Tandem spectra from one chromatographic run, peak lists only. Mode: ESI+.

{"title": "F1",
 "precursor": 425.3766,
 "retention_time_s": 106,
 "peaks": [[239.148, 100], [408.341, 78], [240.152, 66], [133.087, 26], [89.061, 17], [134.090, 11], [177.108, 7], [408.263, 6], [90.065, 6]]}

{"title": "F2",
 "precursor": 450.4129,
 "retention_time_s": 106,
 "peaks": [[450.416, 100], [88.113, 98], [433.153, 94], [415.322, 13], [397.306, 7], [390.351, 7], [245.001, 6], [171.122, 4], [387.324, 4]]}

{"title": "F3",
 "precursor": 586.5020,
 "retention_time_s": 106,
 "peaks": [[586.502, 100], [281.248, 28], [317.270, 14], [362.234, 10], [361.230, 9], [207.176, 8], [299.253, 7], [113.098, 7], [551.459, 6], [127.113, 6], [533.457, 6], [59.064, 6], [505.431, 5], [569.448, 5], [263.226, 5], [474.259, 5], [263.244, 4], [133.099, 4]]}

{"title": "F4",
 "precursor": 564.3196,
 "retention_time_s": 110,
 "peaks": [[564.323, 100], [340.251, 76], [339.249, 66], [235.148, 31], [547.263, 28], [331.142, 19], [119.085, 12], [100.114, 12], [413.192, 11], [313.133, 11], [529.435, 10], [465.217, 9], [133.065, 8], [220.126, 7], [237.163, 7], [279.122, 7], [547.299, 5], [547.447, 5]]}

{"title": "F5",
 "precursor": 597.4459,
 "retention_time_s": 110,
 "peaks": [[510.353, 100], [597.445, 89], [184.073, 10], [492.341, 7], [580.171, 4]]}

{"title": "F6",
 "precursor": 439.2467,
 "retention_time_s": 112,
 "peaks": [[319.194, 100], [439.244, 23], [379.217, 14]]}

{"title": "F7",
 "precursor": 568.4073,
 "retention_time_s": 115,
 "peaks": [[510.355, 100], [568.410, 14], [184.074, 11], [492.343, 6]]}

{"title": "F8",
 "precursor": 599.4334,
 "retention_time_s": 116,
 "peaks": [[319.194, 100], [512.361, 15], [511.363, 9], [219.174, 8], [470.227, 7], [526.283, 7]]}

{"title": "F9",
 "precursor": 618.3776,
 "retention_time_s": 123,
 "peaks": [[618.374, 100], [88.114, 52], [531.274, 11], [119.086, 3]]}

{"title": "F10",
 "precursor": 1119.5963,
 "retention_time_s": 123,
 "peaks": [[589.326, 100], [631.379, 20], [630.377, 11], [1119.597, 9]]}

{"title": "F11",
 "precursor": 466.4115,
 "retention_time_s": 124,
 "peaks": [[466.407, 100], [431.351, 45], [403.357, 42], [413.342, 27], [449.365, 26], [239.149, 14], [279.232, 12], [421.347, 4], [389.345, 4], [395.324, 4], [385.350, 3], [347.302, 3], [133.090, 3], [305.250, 2], [448.313, 2], [195.134, 2], [329.249, 2], [133.099, 2]]}

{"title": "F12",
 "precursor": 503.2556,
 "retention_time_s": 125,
 "peaks": [[503.253, 100], [447.193, 67], [313.118, 37], [171.116, 8], [283.106, 8], [257.059, 7], [175.021, 7], [227.041, 6], [227.048, 5], [133.061, 3], [369.190, 3], [83.053, 3]]}

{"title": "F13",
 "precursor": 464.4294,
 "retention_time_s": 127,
 "peaks": [[464.429, 100], [88.112, 81], [292.299, 50], [171.139, 46], [310.310, 37], [446.296, 28], [447.341, 21], [390.276, 12], [429.346, 10], [446.314, 8], [411.316, 7], [377.229, 6], [401.355, 4], [326.995, 4], [207.034, 4], [401.333, 4], [429.322, 3], [345.281, 3]]}

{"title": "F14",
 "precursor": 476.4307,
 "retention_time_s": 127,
 "peaks": [[476.430, 100], [296.197, 75], [295.194, 40], [356.223, 27], [355.210, 15], [100.113, 14], [364.171, 9], [416.275, 8], [441.322, 5], [459.297, 4], [355.245, 4], [459.273, 3], [416.168, 3], [356.257, 3]]}

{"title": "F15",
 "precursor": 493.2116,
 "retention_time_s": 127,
 "peaks": [[433.153, 100], [377.090, 40], [335.177, 30], [321.029, 19], [279.113, 15], [223.051, 11], [271.207, 10], [215.143, 6], [493.214, 4]]}

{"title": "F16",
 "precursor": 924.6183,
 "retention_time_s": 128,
 "peaks": [[394.352, 100], [377.326, 70], [195.122, 36], [924.626, 16], [531.274, 8]]}

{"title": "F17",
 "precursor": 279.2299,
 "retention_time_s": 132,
 "peaks": [[149.023, 100], [98.976, 93], [159.033, 64], [201.046, 51], [158.996, 38], [219.053, 20], [219.091, 17], [205.086, 11], [237.161, 6], [219.019, 6], [121.028, 6], [262.157, 4]]}

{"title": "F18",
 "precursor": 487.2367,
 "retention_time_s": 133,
 "peaks": [[487.237, 100], [235.111, 20], [281.072, 18], [217.098, 12], [151.053, 6], [430.097, 5], [446.124, 5], [443.326, 3], [434.358, 3], [431.162, 3], [149.032, 2], [146.980, 2], [341.301, 2], [219.061, 2], [263.129, 2], [446.101, 2], [426.251, 1], [427.089, 1]]}

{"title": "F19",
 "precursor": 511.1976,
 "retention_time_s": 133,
 "peaks": [[511.200, 100], [455.135, 48], [184.074, 16], [295.195, 7], [493.353, 6], [494.377, 5], [451.307, 3], [185.075, 3], [493.342, 3], [453.192, 2], [252.207, 2]]}

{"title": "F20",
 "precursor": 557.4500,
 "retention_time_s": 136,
 "peaks": [[557.443, 100], [301.212, 76], [453.220, 7], [437.200, 6], [498.306, 5], [371.229, 4], [372.219, 4], [497.306, 4], [497.274, 4], [421.215, 4], [119.085, 3]]}

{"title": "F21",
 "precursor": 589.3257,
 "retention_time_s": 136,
 "peaks": [[589.327, 100], [59.063, 12], [311.259, 1], [531.274, 1], [587.454, 1]]}

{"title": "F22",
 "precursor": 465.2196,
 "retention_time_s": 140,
 "peaks": [[235.148, 100], [331.146, 85], [220.122, 37], [465.221, 25], [223.146, 21], [237.165, 18], [345.211, 12], [281.109, 10], [361.206, 9], [313.134, 9], [236.159, 8], [193.108, 7], [361.193, 7], [311.315, 6], [225.067, 5], [131.080, 5], [197.076, 5], [167.058, 5]]}

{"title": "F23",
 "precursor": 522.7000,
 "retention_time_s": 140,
 "peaks": [[504.416, 100], [100.115, 45], [468.381, 39], [95.088, 35], [505.411, 30], [217.201, 26], [487.418, 20], [88.118, 17], [184.070, 12], [132.138, 10]]}

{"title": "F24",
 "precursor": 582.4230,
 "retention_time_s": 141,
 "peaks": [[524.370, 100], [582.423, 14], [184.073, 10], [506.360, 7]]}

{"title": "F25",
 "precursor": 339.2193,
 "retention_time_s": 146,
 "peaks": [[321.210, 100]]}

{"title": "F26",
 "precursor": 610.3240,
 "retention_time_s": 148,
 "peaks": [[610.322, 100], [575.464, 11], [593.475, 10], [328.230, 9], [327.227, 8], [279.232, 4], [557.465, 2], [295.227, 1], [355.072, 1], [557.445, 1], [403.367, 1], [297.242, 1], [511.437, 1], [529.467, 1], [539.437, 1], [277.214, 1], [552.387, 1], [489.323, 1]]}

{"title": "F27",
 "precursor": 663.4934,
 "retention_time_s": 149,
 "peaks": [[603.464, 100], [321.210, 93], [663.497, 9], [381.233, 7]]}

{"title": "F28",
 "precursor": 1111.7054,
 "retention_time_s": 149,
 "peaks": [[546.354, 100], [659.287, 8], [475.367, 8], [487.274, 6]]}

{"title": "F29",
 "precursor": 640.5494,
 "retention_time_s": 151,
 "peaks": [[640.549, 100], [584.249, 68], [583.250, 19], [623.319, 19], [528.188, 14], [577.488, 13], [595.497, 11], [527.185, 9], [559.467, 9], [279.232, 9], [339.036, 7], [394.085, 7], [315.259, 6], [526.182, 6], [395.085, 5], [297.248, 4], [338.031, 3], [459.218, 3]]}

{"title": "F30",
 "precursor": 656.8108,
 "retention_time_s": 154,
 "peaks": [[639.311, 100], [637.303, 90], [583.247, 38], [581.240, 33], [656.810, 28], [640.318, 23], [654.330, 12], [582.248, 9], [638.308, 8], [527.186, 7], [525.176, 7], [584.250, 6], [526.183, 4]]}

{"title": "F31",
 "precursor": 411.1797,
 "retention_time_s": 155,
 "peaks": [[411.179, 100], [133.065, 92], [310.170, 15], [394.353, 12], [277.107, 10], [197.129, 9], [105.072, 9], [84.082, 8], [79.061, 7], [310.164, 7], [243.099, 6], [57.074, 6], [324.199, 4]]}

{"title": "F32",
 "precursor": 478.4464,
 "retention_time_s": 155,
 "peaks": [[478.445, 100], [88.114, 86], [418.182, 6], [88.075, 4]]}

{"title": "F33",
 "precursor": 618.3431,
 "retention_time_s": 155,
 "peaks": [[88.114, 100], [531.276, 48], [119.085, 12], [411.179, 5], [263.129, 5], [88.078, 5], [397.201, 4]]}

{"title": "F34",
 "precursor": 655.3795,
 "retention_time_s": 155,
 "peaks": [[638.307, 100], [582.245, 30], [581.242, 11], [526.183, 10], [637.305, 6], [525.180, 5]]}

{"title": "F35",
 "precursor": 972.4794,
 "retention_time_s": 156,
 "peaks": [[637.303, 100], [654.330, 30], [972.479, 22], [581.241, 16], [638.310, 9]]}

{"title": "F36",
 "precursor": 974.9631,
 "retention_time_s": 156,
 "peaks": [[637.305, 100], [659.287, 71], [974.957, 65], [654.330, 20], [581.241, 14], [638.311, 13], [639.309, 6], [660.292, 5], [966.444, 4]]}

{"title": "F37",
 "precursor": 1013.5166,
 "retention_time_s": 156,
 "peaks": [[637.303, 100], [736.409, 99], [1013.521, 33], [974.926, 22], [654.330, 21], [581.241, 14], [638.304, 9], [737.416, 7], [659.292, 7], [975.437, 6]]}

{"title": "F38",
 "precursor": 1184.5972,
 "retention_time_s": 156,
 "peaks": [[531.274, 100], [1184.596, 41], [548.300, 11], [637.305, 7], [397.201, 5]]}

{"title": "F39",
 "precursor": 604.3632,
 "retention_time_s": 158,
 "peaks": [[604.359, 100], [74.099, 17], [531.271, 16], [119.087, 6], [531.299, 4], [587.417, 2], [440.168, 2], [263.128, 1], [397.206, 1], [569.462, 1], [309.208, 1], [541.387, 1], [133.064, 1], [411.176, 1], [321.209, 1], [307.111, 1]]}

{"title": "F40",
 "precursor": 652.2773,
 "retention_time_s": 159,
 "peaks": [[635.291, 100], [184.073, 8]]}

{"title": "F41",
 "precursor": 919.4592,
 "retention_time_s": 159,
 "peaks": [[637.307, 100], [531.273, 70], [638.308, 31], [581.244, 23], [654.333, 18], [582.246, 7], [548.301, 6], [411.183, 5], [655.343, 4]]}

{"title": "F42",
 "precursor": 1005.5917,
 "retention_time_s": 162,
 "peaks": [[369.298, 100], [1005.594, 32], [945.507, 18], [735.284, 5]]}

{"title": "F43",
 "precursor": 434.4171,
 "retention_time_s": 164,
 "peaks": [[88.113, 100], [434.420, 95], [417.220, 19], [417.324, 12], [399.326, 9], [378.093, 7], [399.358, 6], [417.197, 5], [119.086, 5], [351.197, 5], [333.225, 5]]}

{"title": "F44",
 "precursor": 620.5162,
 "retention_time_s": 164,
 "peaks": [[88.114, 100], [533.281, 36], [89.117, 32], [339.251, 26], [340.253, 25], [433.152, 12], [557.453, 12], [575.465, 11], [532.275, 10], [119.088, 8], [88.076, 8], [531.272, 6], [479.372, 4], [585.485, 4]]}

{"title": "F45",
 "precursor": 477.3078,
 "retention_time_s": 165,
 "peaks": [[477.307, 100], [59.063, 19], [284.051, 11], [459.379, 11], [217.130, 9], [218.125, 8], [145.106, 6], [441.368, 6], [357.280, 5], [460.197, 5], [442.329, 4], [394.199, 4], [394.220, 4], [171.119, 4], [189.165, 3], [119.081, 2], [219.112, 2], [84.083, 1]]}

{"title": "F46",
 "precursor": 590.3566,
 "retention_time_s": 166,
 "peaks": [[531.274, 100], [59.063, 88], [119.086, 27], [263.125, 16], [397.201, 14], [411.179, 9], [60.065, 8], [133.063, 7], [279.231, 5], [573.440, 5]]}

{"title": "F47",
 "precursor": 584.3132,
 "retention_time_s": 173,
 "peaks": [[584.312, 100], [539.255, 81], [159.080, 20], [483.195, 11], [175.016, 5], [231.078, 4]]}

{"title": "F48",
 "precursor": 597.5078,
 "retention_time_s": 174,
 "peaks": [[562.492, 100], [59.063, 70], [579.496, 68], [455.137, 58], [281.248, 43], [317.271, 22], [580.494, 21], [544.478, 20], [263.239, 16], [561.493, 16], [579.435, 15], [537.287, 14], [526.473, 10], [299.265, 10], [219.172, 8], [245.225, 8], [405.381, 8], [537.313, 8]]}

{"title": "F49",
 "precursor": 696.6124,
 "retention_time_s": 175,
 "peaks": [[696.617, 100], [581.538, 42], [100.113, 18], [636.461, 15], [184.073, 9], [281.248, 6], [355.220, 4], [579.530, 4], [636.427, 3], [356.218, 3], [177.113, 3], [636.384, 3], [679.490, 2], [299.259, 2], [185.084, 2], [317.266, 2], [59.062, 2], [245.240, 2]]}

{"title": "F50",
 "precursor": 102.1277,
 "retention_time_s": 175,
 "peaks": [[102.130, 100], [60.048, 42], [60.085, 27], [58.068, 4], [74.100, 2]]}

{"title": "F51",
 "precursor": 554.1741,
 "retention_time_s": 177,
 "peaks": [[371.101, 100], [355.069, 71], [223.064, 26], [281.052, 24], [554.176, 24], [266.998, 21], [207.033, 10], [537.147, 8], [297.084, 7], [519.140, 5]]}

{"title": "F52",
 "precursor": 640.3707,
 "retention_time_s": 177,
 "peaks": [[605.497, 100], [531.259, 94], [279.225, 87], [623.521, 72], [577.474, 56], [102.132, 56], [343.295, 32], [587.482, 28], [559.464, 27], [100.113, 23], [307.263, 20], [297.235, 20], [250.175, 9]]}

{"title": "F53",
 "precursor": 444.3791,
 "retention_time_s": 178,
 "peaks": [[444.379, 100], [59.063, 36], [315.180, 8], [371.168, 7], [409.358, 6], [408.384, 6], [324.229, 3], [381.364, 3], [427.382, 3], [427.306, 3], [409.375, 2], [427.322, 2], [299.157, 1], [88.119, 1]]}

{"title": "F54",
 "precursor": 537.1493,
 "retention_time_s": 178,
 "peaks": [[355.070, 100], [371.093, 49], [266.994, 44], [371.110, 36], [281.052, 20], [403.211, 19], [297.077, 16], [269.141, 15], [403.189, 14], [223.068, 14], [73.048, 12], [537.155, 11], [417.214, 10], [223.055, 7]]}

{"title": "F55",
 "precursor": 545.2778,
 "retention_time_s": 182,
 "peaks": [[435.169, 100], [545.276, 71], [229.004, 32], [183.041, 18], [379.117, 9], [119.085, 5], [379.097, 4]]}

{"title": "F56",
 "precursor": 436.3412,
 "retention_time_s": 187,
 "peaks": [[436.348, 100], [391.288, 63], [149.024, 54], [367.284, 25], [401.343, 14], [419.353, 10], [419.322, 10], [351.312, 8], [419.300, 7], [167.032, 7], [183.951, 6], [135.083, 5], [418.361, 4], [261.144, 3], [71.086, 3], [279.158, 3], [307.273, 3]]}

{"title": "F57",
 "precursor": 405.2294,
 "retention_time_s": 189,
 "peaks": [[405.231, 100], [323.228, 12], [345.220, 4], [345.228, 3], [364.257, 3], [127.116, 2], [59.060, 2], [323.214, 2], [322.226, 1]]}

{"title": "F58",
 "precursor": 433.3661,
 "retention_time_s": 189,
 "peaks": [[433.365, 100], [373.285, 13], [416.213, 10], [313.269, 5], [119.088, 5], [415.345, 4], [367.290, 4], [136.082, 3], [367.270, 3], [350.171, 3], [299.250, 2], [282.139, 2], [350.224, 2], [397.340, 1], [332.267, 1], [416.241, 1], [120.086, 1], [321.034, 1]]}

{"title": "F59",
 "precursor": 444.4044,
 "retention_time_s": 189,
 "peaks": [[324.228, 100], [323.226, 31], [310.216, 22], [384.251, 20], [100.113, 13], [427.358, 6], [309.216, 5], [384.285, 4]]}

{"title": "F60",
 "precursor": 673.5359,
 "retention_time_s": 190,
 "peaks": [[329.244, 100], [673.535, 50], [367.281, 18], [389.263, 4]]}

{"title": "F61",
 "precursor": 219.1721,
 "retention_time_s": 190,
 "peaks": [[219.175, 100], [98.977, 64], [203.141, 29], [159.034, 28], [158.996, 11], [119.085, 7], [121.100, 7], [54.990, 5], [170.107, 3], [128.060, 3], [145.101, 3], [188.119, 3], [161.137, 3], [133.097, 3], [115.055, 3]]}

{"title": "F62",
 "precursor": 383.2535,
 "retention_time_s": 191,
 "peaks": [[323.226, 100], [383.252, 43]]}

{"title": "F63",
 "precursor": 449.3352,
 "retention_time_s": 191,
 "peaks": [[449.340, 100], [367.284, 91], [59.063, 42], [389.260, 29], [104.993, 9], [315.224, 7], [407.259, 5]]}

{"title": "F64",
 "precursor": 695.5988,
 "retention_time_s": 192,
 "peaks": [[351.309, 100], [695.600, 31], [580.541, 11], [350.305, 7]]}

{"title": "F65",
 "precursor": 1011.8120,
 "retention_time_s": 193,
 "peaks": [[1011.805, 100], [667.517, 85], [727.539, 10], [951.699, 9], [309.207, 5], [951.792, 4], [635.496, 4]]}

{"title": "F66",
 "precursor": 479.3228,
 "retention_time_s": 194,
 "peaks": [[479.324, 100], [88.114, 35], [59.063, 24], [89.118, 7], [323.226, 3], [88.075, 3], [309.211, 2], [461.401, 2], [419.211, 2], [441.214, 2]]}

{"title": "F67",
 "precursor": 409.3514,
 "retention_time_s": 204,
 "peaks": [[149.023, 100], [392.289, 94], [409.347, 82], [150.026, 47], [280.162, 13], [167.033, 13], [349.241, 12], [168.037, 5], [262.155, 5], [261.144, 5], [391.356, 4]]}

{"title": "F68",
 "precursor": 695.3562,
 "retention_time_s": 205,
 "peaks": [[695.354, 100], [580.537, 52], [59.064, 7], [635.450, 4], [408.262, 3], [635.173, 3]]}

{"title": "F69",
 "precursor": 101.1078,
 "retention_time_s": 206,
 "peaks": [[101.109, 100], [59.064, 50], [84.093, 12], [56.063, 8], [60.044, 3], [55.055, 2]]}

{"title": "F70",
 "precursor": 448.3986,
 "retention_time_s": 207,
 "peaks": [[448.393, 100], [431.334, 33], [431.363, 29], [413.334, 21], [413.324, 16], [147.073, 15], [385.327, 11], [305.194, 9], [413.304, 5], [413.355, 5], [88.114, 5], [330.233, 5], [365.179, 4], [59.064, 2], [111.042, 1]]}

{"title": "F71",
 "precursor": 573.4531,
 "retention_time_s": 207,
 "peaks": [[573.450, 100], [555.437, 20], [459.348, 15], [441.334, 8], [295.225, 8], [301.220, 4], [571.617, 3], [405.315, 3], [387.325, 3], [423.329, 3], [265.218, 3], [401.345, 2], [293.205, 2], [161.130, 2], [415.359, 1], [137.126, 1], [369.310, 1], [89.115, 1]]}

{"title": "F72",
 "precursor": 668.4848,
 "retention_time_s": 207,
 "peaks": [[668.488, 100], [651.342, 17], [569.364, 9], [651.373, 7], [100.112, 7], [119.091, 6], [608.351, 5], [595.291, 5], [569.387, 4], [569.421, 4], [520.898, 3], [353.197, 3], [627.196, 2], [595.301, 2], [88.122, 2], [166.095, 1], [88.079, 1], [74.099, 1]]}

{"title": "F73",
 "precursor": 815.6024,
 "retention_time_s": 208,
 "peaks": [[413.266, 100], [815.607, 32], [425.321, 18], [797.536, 4]]}

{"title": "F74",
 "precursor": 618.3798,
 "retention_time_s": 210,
 "peaks": [[618.375, 100], [88.114, 22], [531.273, 4], [577.194, 1], [441.314, 1], [88.076, 1], [559.167, 1]]}

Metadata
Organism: Homo sapiens
Method: reversed-phase LC-MS, positive mode, QTOF
Material: plasma
Clinical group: scleroderma, high risk, borderline pulmonary pressures
Treatment: rest
Project: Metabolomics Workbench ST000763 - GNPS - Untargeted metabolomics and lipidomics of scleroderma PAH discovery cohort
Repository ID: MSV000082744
